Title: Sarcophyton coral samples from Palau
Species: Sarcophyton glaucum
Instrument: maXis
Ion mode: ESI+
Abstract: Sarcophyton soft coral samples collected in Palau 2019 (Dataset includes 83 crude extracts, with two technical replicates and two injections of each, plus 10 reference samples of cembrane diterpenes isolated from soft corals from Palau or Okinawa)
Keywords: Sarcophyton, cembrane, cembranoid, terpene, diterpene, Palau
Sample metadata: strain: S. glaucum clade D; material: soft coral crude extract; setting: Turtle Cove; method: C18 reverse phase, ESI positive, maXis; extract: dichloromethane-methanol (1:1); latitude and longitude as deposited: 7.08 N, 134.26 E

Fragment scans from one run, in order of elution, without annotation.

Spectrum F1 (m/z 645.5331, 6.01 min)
strong (>30%): 264.2547 280.2522 327.2206 502.4947 503.4976 520.5052 521.5103
medium (5-30%): 325.2029 341.2012 500.4810

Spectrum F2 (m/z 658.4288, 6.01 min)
strong (>30%): 104.0807 339.1827 341.1984 355.2153 359.2456 656.3954 658.4290
medium (5-30%): 252.1327 357.1966 655.3946

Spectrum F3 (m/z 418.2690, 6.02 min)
strong (>30%): 354.2672 418.2684
medium (5-30%): 150.0665 218.1346 219.1418 355.2734
weak (<5%): 136.0502 171.0136 286.2021 403.2460

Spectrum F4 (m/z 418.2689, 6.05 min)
strong (>30%): 354.2679 418.2688
medium (5-30%): 150.0666 218.1348 219.1413 355.2707
weak (<5%): 136.0499 286.2011 403.2440

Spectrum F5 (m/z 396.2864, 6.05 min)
strong (>30%): 108.0211 332.2852
medium (5-30%): 95.0573 123.0921 196.1511 208.1520 250.2018 264.2197 276.2180 333.2884

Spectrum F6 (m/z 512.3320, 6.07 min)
strong (>30%): 88.0106 98.9567 106.0232 154.9890 173.0007 327.3159
medium (5-30%): 75.0132 85.0720 185.9975 425.2954

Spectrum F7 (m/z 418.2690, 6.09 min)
strong (>30%): 354.2673 418.2692
medium (5-30%): 150.0676 218.1360 355.2714
weak (<5%): 154.0467 155.0525 157.0805 286.2039 403.2408

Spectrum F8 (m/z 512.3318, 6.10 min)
strong (>30%): 88.0105 98.9568 106.0232 154.9885 173.0008 327.3147
medium (5-30%): 75.0132 85.0718 185.9972 425.2940

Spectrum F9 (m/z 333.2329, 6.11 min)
strong (>30%): 107.0585 121.0766 133.0775 145.0787 147.0948 157.0797 159.0952 171.0954 185.1141 227.1630

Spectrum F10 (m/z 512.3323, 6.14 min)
strong (>30%): 88.0104 98.9566 106.0233 154.9887 173.0008 479.3513 479.8536 489.3244
medium (5-30%): 327.3148 425.2979

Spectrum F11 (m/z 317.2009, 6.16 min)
strong (>30%): 93.0406 105.0431 107.0591 119.0603 121.0766 133.0775 145.0787 157.0803 159.0961 161.0748

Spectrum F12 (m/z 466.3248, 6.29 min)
strong (>30%): 294.3041
medium (5-30%): 154.9889 295.3078 312.3159 313.3189 392.2856 448.3146 466.3251

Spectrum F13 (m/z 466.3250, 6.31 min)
strong (>30%): 294.3039
medium (5-30%): 154.9883 295.3075 312.3154 313.3198 392.2848 448.3145 466.3235

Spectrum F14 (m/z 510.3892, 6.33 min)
strong (>30%): 104.0801 184.0542 510.3883
medium (5-30%): 86.0673 105.0836 124.9754
weak (<5%): 166.0418 185.0575

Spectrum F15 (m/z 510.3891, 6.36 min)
strong (>30%): 104.0801 184.0544 510.3890
medium (5-30%): 86.0674 105.0827 124.9753
weak (<5%): 185.0567

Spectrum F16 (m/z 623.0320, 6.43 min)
strong (>30%): 323.1880
medium (5-30%): 324.1915 341.1992 540.0040 623.0324
weak (<5%): 325.1995

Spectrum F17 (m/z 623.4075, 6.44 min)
strong (>30%): 323.1883
medium (5-30%): 324.1916 341.1995
weak (<5%): 342.2029

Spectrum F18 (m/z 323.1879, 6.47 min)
strong (>30%): 323.1879
weak (<5%): 93.0415 105.0440 119.0602 133.0779 135.0921 145.0762 151.0915 159.0987 175.1270

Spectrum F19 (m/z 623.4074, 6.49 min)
strong (>30%): 323.1880
medium (5-30%): 324.1913 325.2014 341.1995 477.9864 540.0035 558.0142
weak (<5%): 393.9659 455.9810 475.9891

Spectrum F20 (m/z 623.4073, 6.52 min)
strong (>30%): 323.1880 477.9855 540.0036
medium (5-30%): 324.1916 341.1991 393.9631 415.9654 455.9830 475.9889 558.0145

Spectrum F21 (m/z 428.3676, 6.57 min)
strong (>30%): 84.9992 428.3678
medium (5-30%): 144.0793 369.2914
weak (<5%): 86.0029 267.2548 370.2953

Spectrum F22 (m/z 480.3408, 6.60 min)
strong (>30%): 308.3199
medium (5-30%): 98.9561 309.3239 326.3312 327.3341 480.3409
weak (<5%): 98.0692

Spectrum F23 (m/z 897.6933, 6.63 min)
strong (>30%): 317.2946 391.2752 450.3480
medium (5-30%): 93.0264 318.2968 392.2794 428.3660 451.3539 471.3277 472.3312

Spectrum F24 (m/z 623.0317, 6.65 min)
strong (>30%): 477.9863 540.0040 623.0314
medium (5-30%): 393.9641 413.9713 415.9669 455.9833 475.9910 541.0089 558.0150

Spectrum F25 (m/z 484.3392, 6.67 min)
strong (>30%): 360.3155 484.3394
medium (5-30%): 146.9863 361.3183 409.2923 410.2980
weak (<5%): 136.0499 150.0664 338.3323 440.2816

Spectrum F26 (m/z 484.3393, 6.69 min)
strong (>30%): 360.3156 484.3393
medium (5-30%): 146.9864 361.3190 409.2929 410.2976
weak (<5%): 136.0502 338.3328 411.2993 440.2817

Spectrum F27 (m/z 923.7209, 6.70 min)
strong (>30%): 338.3329 462.3572
medium (5-30%): 150.0358 168.0490 339.3365 463.3594 484.3391

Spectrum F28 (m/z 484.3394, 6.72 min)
strong (>30%): 360.3146 484.3391
medium (5-30%): 146.9864 361.3182 409.2926 410.2987
weak (<5%): 136.0495 150.0674 220.1519 411.3011

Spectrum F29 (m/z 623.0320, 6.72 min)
strong (>30%): 477.9859 540.0041 623.0316
medium (5-30%): 323.1874 393.9630 413.9701 415.9650 455.9825 475.9898 558.0146

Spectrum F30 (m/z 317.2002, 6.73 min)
strong (>30%): 93.0415 105.0435 107.0586 119.0602 121.0769 133.0769 145.0790 157.0802 159.0948 161.0750
